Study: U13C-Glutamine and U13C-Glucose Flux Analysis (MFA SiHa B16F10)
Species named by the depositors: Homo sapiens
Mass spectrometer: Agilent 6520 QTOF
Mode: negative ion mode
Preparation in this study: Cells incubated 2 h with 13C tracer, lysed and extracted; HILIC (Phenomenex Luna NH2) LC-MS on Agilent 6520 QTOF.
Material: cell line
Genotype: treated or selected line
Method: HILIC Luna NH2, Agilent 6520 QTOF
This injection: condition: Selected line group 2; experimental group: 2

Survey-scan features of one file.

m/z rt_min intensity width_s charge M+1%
270.932 19.25 3.0e3 20 - -
330.900 19.29 2.6e3 49 - -
276.879 19.29 1.5e3 32 - -
439.877 19.29 1.5e3 51 - -
271.881 19.29 1.5e3 37 - -
243.063 19.30 1.3e3 12 - -
413.874 19.30 1.1e3 7 - -
285.048 19.32 1.9e3 80 - -
328.081 19.32 1.3e3 11 - -
284.041 19.32 1.1e3 25 - -
461.287 19.32 1.0e3 12 - -
308.838 19.34 1.9e3 43 - -
310.087 19.34 1.6e3 10 - -
475.302 19.34 1.4e3 156 - -
254.959 19.35 2.0e3 24 - -
362.028 19.35 1.3e3 6 - -
309.082 19.37 2.8e3 18 - -
172.063 19.37 2.4e3 19 - -
175.957 19.37 1.2e3 89 - -
328.086 19.39 1.8e3 16 - -
327.085 19.40 3.0e3 21 - -
424.037 19.40 2.8e3 22 - -
196.059 19.40 1.6e3 19 - -
208.070 19.40 1.5e3 28 - -
380.002 19.40 1.2e3 16 - -
360.023 19.42 1.4e3 20 - -
502.016 19.42 1.4e3 18 1 52
275.882 19.42 1.3e3 32 - -
309.079 19.44 2.2e3 16 - -
177.038 19.44 1.7e3 21 - -
419.087 19.44 1.7e3 29 1 27
259.919 19.44 1.6e3 8 - -
295.890 19.44 1.2e3 38 - -
243.060 19.44 1.2e3 10 - -
146.040 19.44 1.2e3 17 - -
244.065 19.44 1.2e3 15 - -
344.050 19.44 1.2e3 14 - -
128.036 19.44 1.1e3 15 - -
272.931 19.44 1.1e3 7 - -
245.071 19.44 1.0e3 21 - -
